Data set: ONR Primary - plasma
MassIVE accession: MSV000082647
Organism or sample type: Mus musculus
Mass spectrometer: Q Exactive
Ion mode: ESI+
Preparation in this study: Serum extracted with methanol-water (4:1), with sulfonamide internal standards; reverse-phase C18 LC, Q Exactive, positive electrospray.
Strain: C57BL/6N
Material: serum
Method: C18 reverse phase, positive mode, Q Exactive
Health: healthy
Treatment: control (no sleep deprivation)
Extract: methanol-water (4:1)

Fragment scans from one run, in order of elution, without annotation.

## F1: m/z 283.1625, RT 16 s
| m/z | rel. int. |
|---|---|
| 283.1625 | 13 |
| 167.0876 | 4 |
| 166.0840 | 100 |
| 150.0775 | 2 |
| 140.0682 | 55 |
| 80.9480 | 2 |

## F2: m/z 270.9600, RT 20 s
| m/z | rel. int. |
|---|---|
| 261.0143 | 6 |
| 252.9557 | 3 |
| 243.0036 | 10 |
| 234.9813 | 22 |
| 214.0060 | 8 |
| 212.9998 | 14 |
| 212.9751 | 11 |
| 186.9684 | 3 |
| 140.0682 | 6 |
| 97.0282 | 3 |
| 85.0285 | 5 |
| 84.9599 | 5 |
| 80.9480 | 100 |
| 62.9821 | 5 |

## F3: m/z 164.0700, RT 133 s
| m/z | rel. int. |
|---|---|
| 141.9784 | 15 |
| 141.0509 | 5 |
| 140.9826 | 14 |
| 140.9722 | 6 |
| 139.9822 | 22 |
| 123.9546 | 14 |
| 123.0402 | 23 |
| 118.0349 | 30 |
| 116.9664 | 9 |
| 101.0250 | 9 |
| 100.0244 | 100 |
| 82.0139 | 28 |
| 81.9452 | 5 |
| 80.9453 | 10 |

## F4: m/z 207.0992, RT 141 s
| m/z | rel. int. |
|---|---|
| 207.0991 | 10 |
| 184.9690 | 5 |
| 167.0128 | 6 |
| 143.9968 | 25 |
| 125.9862 | 25 |
| 102.9702 | 11 |
| 84.9598 | 100 |

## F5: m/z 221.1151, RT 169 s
| m/z | rel. int. |
|---|---|
| 221.1151 | 100 |
| 202.1578 | 2 |
| 198.0009 | 13 |
| 179.1064 | 4 |
| 175.0279 | 9 |
| 174.9850 | 23 |
| 163.0752 | 11 |
| 161.0956 | 3 |
| 139.9642 | 2 |
| 139.9242 | 4 |
| 111.9682 | 2 |
| 98.9752 | 4 |
| 85.0652 | 2 |
| 56.9653 | 4 |

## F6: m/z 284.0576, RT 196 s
| m/z | rel. int. |
|---|---|
| 284.0581 | 22 |
| 279.0539 | 3 |
| 275.0582 | 5 |
| 262.0454 | 5 |
| 261.0419 | 100 |
| 243.0309 | 12 |
| 225.0206 | 9 |
| 187.0051 | 8 |

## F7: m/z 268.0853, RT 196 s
| m/z | rel. int. |
|---|---|
| 268.0862 | 28 |
| 263.0803 | 48 |
| 259.0861 | 4 |
| 251.1746 | 4 |
| 250.0741 | 11 |
| 246.0739 | 3 |
| 245.0694 | 100 |
| 245.0457 | 6 |
| 228.0638 | 5 |
| 227.0592 | 66 |
| 209.0484 | 13 |
| 189.0434 | 5 |
| 171.0330 | 14 |
| 105.0332 | 4 |

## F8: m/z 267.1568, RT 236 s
| m/z | rel. int. |
|---|---|
| 267.1563 | 100 |
| 243.9217 | 7 |
| 172.9789 | 7 |
| 132.8812 | 7 |
| 121.1011 | 6 |
| 109.0644 | 10 |
| 107.0854 | 7 |
| 95.0857 | 11 |
| 85.0649 | 7 |
| 84.9599 | 7 |
| 81.0699 | 8 |
| 67.0549 | 8 |
| 58.0656 | 6 |

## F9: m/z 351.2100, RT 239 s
| m/z | rel. int. |
|---|---|
| 351.2126 | 100 |
| 318.2073 | 4 |
| 293.1735 | 4 |
| 266.2532 | 4 |
| 138.0222 | 5 |
| 90.9762 | 4 |
| 81.0694 | 4 |
| 52.0578 | 3 |

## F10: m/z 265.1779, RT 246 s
| m/z | rel. int. |
|---|---|
| 265.1776 | 100 |
| 246.2209 | 4 |
| 243.0895 | 4 |
| 117.0325 | 3 |
| 109.1011 | 4 |
| 105.0697 | 6 |
| 93.0698 | 4 |

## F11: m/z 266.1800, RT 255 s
| m/z | rel. int. |
|---|---|
| 266.1799 | 100 |
| 249.1893 | 18 |
| 139.9255 | 14 |
| 123.9004 | 13 |
| 122.9704 | 13 |
| 100.9914 | 13 |
| 95.0855 | 14 |
| 95.0488 | 22 |
| 93.0700 | 19 |
| 81.0700 | 35 |
| 71.0492 | 13 |
| 67.0545 | 14 |
| 51.0176 | 12 |

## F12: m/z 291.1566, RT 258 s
| m/z | rel. int. |
|---|---|
| 291.1566 | 100 |
| 273.1831 | 8 |
| 249.1472 | 10 |
| 227.0962 | 7 |
| 220.1804 | 8 |
| 202.9860 | 6 |
| 188.1556 | 5 |
| 146.1870 | 5 |
| 107.0860 | 7 |
| 95.0491 | 5 |
| 83.0854 | 5 |
| 81.0696 | 7 |
| 76.0998 | 5 |

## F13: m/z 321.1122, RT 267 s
| m/z | rel. int. |
|---|---|
| 304.2274 | 19 |
| 298.0958 | 10 |
| 280.1161 | 5 |
| 280.0858 | 34 |
| 275.1113 | 4 |
| 275.0802 | 64 |
| 257.1058 | 14 |
| 257.0697 | 100 |
| 239.0589 | 6 |
| 224.0238 | 6 |
| 219.0178 | 16 |
| 201.0069 | 52 |
| 182.9965 | 23 |
| 56.9654 | 4 |

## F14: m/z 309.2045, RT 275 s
| m/z | rel. int. |
|---|---|
| 309.2032 | 100 |
| 291.1939 | 10 |
| 95.0856 | 11 |
| 93.0699 | 7 |
| 91.0543 | 7 |
| 81.0702 | 6 |
| 78.9028 | 6 |
| 71.1040 | 5 |
| 68.9618 | 5 |

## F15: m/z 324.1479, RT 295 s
| m/z | rel. int. |
|---|---|
| 324.1481 | 12 |
| 319.1439 | 33 |
| 308.0382 | 7 |
| 301.1323 | 79 |
| 284.1253 | 8 |
| 283.1217 | 100 |
| 265.1107 | 7 |
| 260.9317 | 8 |
| 255.1266 | 13 |
| 236.8237 | 7 |
| 140.0177 | 15 |
| 138.0219 | 38 |
| 84.9598 | 30 |
| 74.9311 | 12 |

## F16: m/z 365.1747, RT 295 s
| m/z | rel. int. |
|---|---|
| 342.1594 | 7 |
| 324.1482 | 28 |
| 319.1425 | 75 |
| 307.2715 | 19 |
| 302.1339 | 4 |
| 301.1317 | 100 |
| 283.1198 | 40 |
| 265.1099 | 6 |
| 262.2141 | 17 |
| 245.1061 | 10 |
| 227.0956 | 4 |
| 206.9284 | 4 |
| 126.0526 | 11 |
| 101.0598 | 5 |

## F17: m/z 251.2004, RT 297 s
| m/z | rel. int. |
|---|---|
| 251.1983 | 100 |
| 233.1902 | 36 |
| 215.1794 | 19 |
| 191.1418 | 19 |
| 175.1484 | 20 |
| 155.1065 | 36 |
| 137.0960 | 34 |
| 135.1169 | 20 |
| 121.1014 | 22 |
| 119.0856 | 18 |
| 113.0961 | 16 |
| 109.1013 | 32 |
| 95.0855 | 36 |
| 81.0699 | 30 |

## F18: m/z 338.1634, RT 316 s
| m/z | rel. int. |
|---|---|
| 333.1592 | 76 |
| 315.1482 | 100 |
| 302.7813 | 20 |
| 297.1374 | 29 |
| 280.2394 | 17 |
| 255.9395 | 16 |
| 232.9285 | 66 |
| 231.2004 | 15 |
| 214.9176 | 24 |
| 204.2047 | 17 |
| 123.9858 | 16 |
| 95.0859 | 17 |
| 84.9598 | 27 |
| 59.0555 | 18 |

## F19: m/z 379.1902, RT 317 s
| m/z | rel. int. |
|---|---|
| 356.1743 | 25 |
| 338.1644 | 26 |
| 333.1578 | 100 |
| 315.1475 | 99 |
| 297.1357 | 46 |
| 279.1268 | 6 |
| 263.2558 | 22 |
| 262.2530 | 42 |
| 99.9103 | 3 |
| 82.0653 | 4 |
| 50.0105 | 3 |

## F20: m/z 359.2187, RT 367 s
| m/z | rel. int. |
|---|---|
| 359.2197 | 100 |
| 318.2413 | 6 |
| 317.2072 | 3 |
| 278.0217 | 3 |
| 272.8689 | 3 |
| 104.1067 | 2 |
| 95.0854 | 3 |
| 93.0694 | 2 |
| 86.0960 | 3 |
| 81.0698 | 6 |
| 69.0699 | 2 |
| 68.9191 | 2 |
| 67.0546 | 5 |
| 57.0705 | 2 |

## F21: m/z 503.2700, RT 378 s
| m/z | rel. int. |
|---|---|
| 503.2704 | 13 |
| 468.3005 | 15 |
| 467.2982 | 100 |
| 363.2903 | 2 |
| 86.0965 | 2 |

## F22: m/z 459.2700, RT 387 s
| m/z | rel. int. |
|---|---|
| 459.2711 | 12 |
| 413.2572 | 15 |
| 398.2583 | 3 |
| 381.2475 | 3 |
| 380.2469 | 31 |
| 375.2408 | 15 |
| 371.2471 | 3 |
| 362.2374 | 17 |
| 358.2358 | 8 |
| 357.2311 | 87 |
| 340.2239 | 11 |
| 339.2206 | 100 |
| 322.2144 | 3 |
| 321.2096 | 55 |

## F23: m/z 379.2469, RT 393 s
| m/z | rel. int. |
|---|---|
| 379.2458 | 100 |
| 356.2181 | 3 |
| 355.2177 | 4 |
| 338.2086 | 5 |
| 337.2042 | 14 |
| 320.1992 | 4 |
| 319.1927 | 10 |
| 264.2680 | 4 |
| 239.8691 | 3 |
| 236.9450 | 3 |
| 109.1015 | 2 |
| 84.9597 | 2 |

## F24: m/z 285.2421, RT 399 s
| m/z | rel. int. |
|---|---|
| 135.1168 | 22 |
| 123.1168 | 30 |
| 111.1167 | 21 |
| 109.1012 | 84 |
| 97.1012 | 45 |
| 95.0856 | 100 |
| 83.0857 | 65 |
| 81.0700 | 74 |
| 71.0859 | 46 |
| 69.0702 | 57 |
| 67.0547 | 31 |
| 57.0704 | 57 |
| 57.0340 | 20 |
| 55.0547 | 22 |

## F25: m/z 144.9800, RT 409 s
| m/z | rel. int. |
|---|---|
| 144.9822 | 15 |
| 122.0191 | 2 |
| 121.9661 | 100 |
| 103.9556 | 15 |
| 62.9295 | 22 |

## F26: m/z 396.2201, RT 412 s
| m/z | rel. int. |
|---|---|
| 379.3157 | 6 |
| 379.2150 | 3 |
| 378.2084 | 32 |
| 369.2114 | 5 |
| 355.1930 | 48 |
| 353.1772 | 5 |
| 338.1847 | 11 |
| 337.1817 | 100 |
| 335.1664 | 37 |
| 333.1521 | 4 |
| 269.2251 | 3 |
| 224.0845 | 3 |
| 72.9374 | 4 |
| 67.0547 | 3 |

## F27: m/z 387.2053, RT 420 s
| m/z | rel. int. |
|---|---|
| 387.2076 | 13 |
| 382.2287 | 3 |
| 365.2285 | 7 |
| 347.2195 | 7 |
| 341.1996 | 9 |
| 326.2009 | 10 |
| 308.1887 | 19 |
| 307.1828 | 3 |
| 303.1840 | 54 |
| 286.1771 | 11 |
| 285.1733 | 100 |
| 267.1624 | 18 |
| 155.0305 | 6 |
| 131.0018 | 4 |

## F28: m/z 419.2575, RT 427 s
| m/z | rel. int. |
|---|---|
| 396.2407 | 5 |
| 379.2349 | 4 |
| 378.2321 | 30 |
| 373.2260 | 21 |
| 369.2311 | 4 |
| 356.2215 | 7 |
| 355.2162 | 100 |
| 337.2081 | 28 |

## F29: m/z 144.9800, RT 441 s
| m/z | rel. int. |
|---|---|
| 144.9821 | 15 |
| 131.9617 | 3 |
| 121.9661 | 100 |
| 103.9556 | 19 |
| 62.9294 | 23 |

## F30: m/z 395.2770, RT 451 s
| m/z | rel. int. |
|---|---|
| 395.2773 | 100 |
| 335.2579 | 11 |
| 281.1010 | 6 |
| 95.0853 | 10 |
| 89.0599 | 9 |
| 81.0700 | 11 |
| 80.9481 | 8 |
| 71.0860 | 6 |
| 54.0354 | 5 |

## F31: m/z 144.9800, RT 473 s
| m/z | rel. int. |
|---|---|
| 144.9822 | 14 |
| 131.9618 | 3 |
| 121.9662 | 100 |
| 103.9556 | 22 |
| 62.9295 | 24 |

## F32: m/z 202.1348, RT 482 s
| m/z | rel. int. |
|---|---|
| 202.1342 | 16 |
| 197.9987 | 3 |
| 175.0982 | 3 |
| 161.0821 | 5 |
| 161.0597 | 34 |
| 160.9840 | 9 |
| 152.9950 | 30 |
| 137.9681 | 10 |
| 133.0650 | 5 |
| 129.9790 | 29 |
| 119.9571 | 53 |
| 111.9683 | 100 |
| 78.9308 | 9 |
| 70.9422 | 5 |

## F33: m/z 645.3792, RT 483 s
| m/z | rel. int. |
|---|---|
| 326.2186 | 3 |
| 325.2160 | 40 |
| 269.1540 | 2 |
| 261.1486 | 25 |
| 218.1270 | 8 |
| 217.1225 | 100 |
| 175.1119 | 10 |
| 161.0598 | 33 |
| 89.0596 | 3 |
| 59.0496 | 2 |
| 57.0703 | 4 |

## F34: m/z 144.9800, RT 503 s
| m/z | rel. int. |
|---|---|
| 144.9821 | 14 |
| 131.9617 | 3 |
| 121.9661 | 100 |
| 103.9556 | 23 |
| 62.9295 | 23 |

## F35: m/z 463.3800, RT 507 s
| m/z | rel. int. |
|---|---|
| 463.3802 | 100 |
| 397.7954 | 6 |
| 159.1199 | 6 |
| 121.1025 | 8 |
| 100.9319 | 5 |
| 97.1011 | 6 |
| 95.0858 | 7 |
| 81.0701 | 11 |
| 67.0546 | 8 |
| 57.0704 | 5 |
| 55.8908 | 4 |

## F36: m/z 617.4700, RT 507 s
| m/z | rel. int. |
|---|---|
| 617.4759 | 100 |
| 599.4671 | 8 |
| 346.3267 | 5 |
| 331.3041 | 4 |
| 154.1276 | 4 |
| 95.0642 | 4 |
| 59.0496 | 18 |

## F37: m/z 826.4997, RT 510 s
| m/z | rel. int. |
|---|---|
| 826.5018 | 17 |
| 669.0366 | 4 |
| 461.1941 | 3 |
| 446.1718 | 6 |
| 432.1896 | 14 |
| 330.2459 | 6 |
| 329.2422 | 100 |
| 162.9069 | 7 |
| 88.9974 | 33 |
| 59.0496 | 6 |

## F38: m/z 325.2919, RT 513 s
| m/z | rel. int. |
|---|---|
| 325.2917 | 33 |
| 284.9098 | 4 |
| 284.2943 | 16 |
| 261.8949 | 9 |
| 243.8838 | 2 |
| 233.9000 | 6 |
| 116.0527 | 32 |
| 107.0523 | 6 |
| 94.0362 | 3 |
| 93.0367 | 100 |
| 83.0858 | 3 |
| 75.0263 | 61 |
| 62.9901 | 2 |
| 57.0704 | 2 |

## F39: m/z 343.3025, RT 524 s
| m/z | rel. int. |
|---|---|
| 297.8913 | 8 |
| 284.2660 | 3 |
| 283.2623 | 10 |
| 241.8045 | 2 |
| 116.0526 | 43 |
| 109.1012 | 3 |
| 107.0526 | 3 |
| 103.1154 | 3 |
| 95.0856 | 4 |
| 93.0366 | 100 |
| 83.0856 | 2 |
| 80.9482 | 5 |
| 75.0264 | 69 |
| 69.0703 | 4 |

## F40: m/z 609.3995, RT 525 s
| m/z | rel. int. |
|---|---|
| 609.3970 | 100 |
| 459.4262 | 5 |
| 202.1521 | 4 |
| 133.0860 | 4 |
| 99.8544 | 4 |
| 95.0856 | 6 |
| 81.0699 | 6 |
| 67.1004 | 4 |
| 59.0495 | 7 |

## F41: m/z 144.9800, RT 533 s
| m/z | rel. int. |
|---|---|
| 144.9822 | 14 |
| 131.9617 | 3 |
| 121.9661 | 100 |
| 103.9556 | 24 |
| 62.9295 | 23 |

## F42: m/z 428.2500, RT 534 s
| m/z | rel. int. |
|---|---|
| 359.0290 | 4 |
| 344.2590 | 3 |
| 287.1786 | 7 |
| 247.0766 | 3 |
| 233.0604 | 3 |
| 219.0441 | 9 |
| 205.0285 | 7 |
| 175.9769 | 3 |
| 162.9815 | 3 |
| 162.9691 | 11 |
| 144.9822 | 68 |
| 121.9661 | 100 |
| 103.9558 | 9 |
| 62.9295 | 7 |

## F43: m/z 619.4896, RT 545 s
| m/z | rel. int. |
|---|---|
| 619.4951 | 100 |
| 528.8616 | 3 |
| 437.7571 | 3 |
| 347.8172 | 3 |
| 339.2509 | 5 |
| 178.8416 | 3 |
| 59.0496 | 13 |

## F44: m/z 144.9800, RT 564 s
| m/z | rel. int. |
|---|---|
| 144.9821 | 15 |
| 131.9617 | 3 |
| 121.9661 | 100 |
| 103.9555 | 20 |
| 62.9294 | 22 |

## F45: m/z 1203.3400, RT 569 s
| m/z | rel. int. |
|---|---|
| 429.0880 | 14 |
| 359.0291 | 52 |
| 355.0697 | 35 |
| 300.0592 | 22 |
| 299.0614 | 100 |
| 285.0092 | 23 |
| 281.0512 | 11 |
| 239.0944 | 93 |
| 225.0430 | 64 |
| 221.0850 | 25 |
| 167.0551 | 50 |
| 114.0733 | 25 |
| 91.0572 | 74 |
| 73.0470 | 59 |

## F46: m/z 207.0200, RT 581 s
| m/z | rel. int. |
|---|---|
| 207.0177 | 5 |
| 184.0014 | 9 |
| 165.9910 | 7 |
| 156.9907 | 19 |
| 133.9746 | 21 |
| 129.9797 | 3 |
| 116.9725 | 5 |
| 115.9641 | 100 |

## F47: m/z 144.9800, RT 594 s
| m/z | rel. int. |
|---|---|
| 144.9821 | 16 |
| 131.9616 | 3 |
| 121.9661 | 100 |
| 103.9556 | 19 |
| 62.9295 | 21 |

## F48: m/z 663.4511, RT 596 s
| m/z | rel. int. |
|---|---|
| 592.3139 | 7 |
| 552.3279 | 9 |
| 551.3287 | 61 |
| 496.2697 | 8 |
| 495.2668 | 100 |
| 439.2024 | 56 |
| 383.1411 | 49 |
| 327.0785 | 35 |
| 285.0150 | 7 |
| 117.0915 | 7 |
| 96.0702 | 7 |
| 91.0574 | 8 |
| 59.0497 | 67 |
| 57.0704 | 27 |

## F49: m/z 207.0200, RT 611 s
| m/z | rel. int. |
|---|---|
| 207.0178 | 5 |
| 184.0016 | 10 |
| 165.9910 | 6 |
| 156.9908 | 21 |
| 133.9747 | 19 |
| 129.9798 | 3 |
| 116.9726 | 4 |
| 115.9642 | 100 |

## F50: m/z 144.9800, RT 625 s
| m/z | rel. int. |
|---|---|
| 144.9821 | 16 |
| 131.9617 | 3 |
| 121.9661 | 100 |
| 103.9556 | 21 |
| 62.9295 | 23 |

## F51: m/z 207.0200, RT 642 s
| m/z | rel. int. |
|---|---|
| 207.0175 | 5 |
| 184.0015 | 10 |
| 165.9909 | 7 |
| 156.9907 | 21 |
| 133.9746 | 20 |
| 129.9797 | 3 |
| 116.9727 | 4 |
| 115.9641 | 100 |

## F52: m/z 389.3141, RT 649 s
| m/z | rel. int. |
|---|---|
| 389.3138 | 100 |
| 325.9771 | 8 |
| 279.7453 | 7 |
| 156.9901 | 10 |
| 149.8153 | 7 |
| 133.9748 | 14 |
| 116.8974 | 7 |
| 115.9642 | 67 |
| 101.0691 | 6 |
| 54.0660 | 5 |

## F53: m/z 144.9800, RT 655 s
| m/z | rel. int. |
|---|---|
| 144.9822 | 16 |
| 131.9617 | 3 |
| 121.9661 | 100 |
| 103.9556 | 21 |
| 62.9295 | 22 |

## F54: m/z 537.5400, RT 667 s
| m/z | rel. int. |
|---|---|
| 468.6695 | 2 |
| 467.8407 | 4 |
| 299.3059 | 24 |
| 283.2811 | 10 |
| 282.2787 | 100 |
| 281.2950 | 29 |
| 201.2262 | 3 |
| 117.9594 | 9 |
| 98.9615 | 2 |
| 84.0669 | 2 |

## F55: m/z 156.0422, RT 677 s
| m/z | rel. int. |
|---|---|
| 156.0422 | 100 |
| 133.9748 | 12 |
| 130.0628 | 14 |
| 115.9641 | 49 |
| 114.0165 | 7 |
| 113.9633 | 4 |
| 92.9480 | 3 |
| 91.9641 | 4 |
| 91.0005 | 12 |
| 85.0533 | 2 |
| 74.9376 | 20 |
| 74.0967 | 17 |
| 73.9538 | 3 |

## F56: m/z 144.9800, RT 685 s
| m/z | rel. int. |
|---|---|
| 144.9821 | 15 |
| 131.9617 | 3 |
| 121.9661 | 100 |
| 103.9555 | 22 |
| 62.9295 | 23 |

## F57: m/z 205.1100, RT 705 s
| m/z | rel. int. |
|---|---|
| 205.1088 | 9 |
| 164.0934 | 2 |
| 164.0817 | 4 |
| 163.0979 | 6 |
| 154.9902 | 29 |
| 131.9742 | 29 |
| 127.9792 | 3 |
| 113.9636 | 100 |
| 90.9476 | 3 |
| 72.9373 | 8 |

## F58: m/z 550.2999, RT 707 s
| m/z | rel. int. |
|---|---|
| 355.9677 | 2 |
| 277.9122 | 2 |
| 265.8317 | 2 |
| 226.9517 | 39 |
| 218.9192 | 3 |
| 164.0088 | 3 |
| 158.9640 | 53 |
| 120.9664 | 5 |
| 90.9766 | 100 |
| 82.9451 | 4 |
| 64.9778 | 3 |
| 53.9548 | 2 |

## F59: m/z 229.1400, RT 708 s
| m/z | rel. int. |
|---|---|
| 211.1259 | 21 |
| 207.0384 | 54 |
| 207.0193 | 77 |
| 207.0015 | 38 |
| 206.0407 | 13 |
| 206.0181 | 100 |
| 205.0403 | 15 |
| 189.0085 | 12 |
| 188.0072 | 10 |
| 179.0065 | 41 |
| 164.9910 | 37 |
| 147.9826 | 8 |
| 121.9661 | 12 |
| 90.9768 | 8 |

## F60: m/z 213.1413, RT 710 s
| m/z | rel. int. |
|---|---|
| 213.1411 | 15 |
| 172.9563 | 45 |
| 171.9842 | 10 |
| 171.9600 | 6 |
| 163.9560 | 5 |
| 149.9404 | 100 |
| 148.9687 | 21 |
| 148.9436 | 12 |
| 145.0428 | 4 |
| 131.9297 | 81 |
| 130.9582 | 19 |
| 130.9328 | 13 |
| 121.9570 | 16 |
| 90.9032 | 16 |
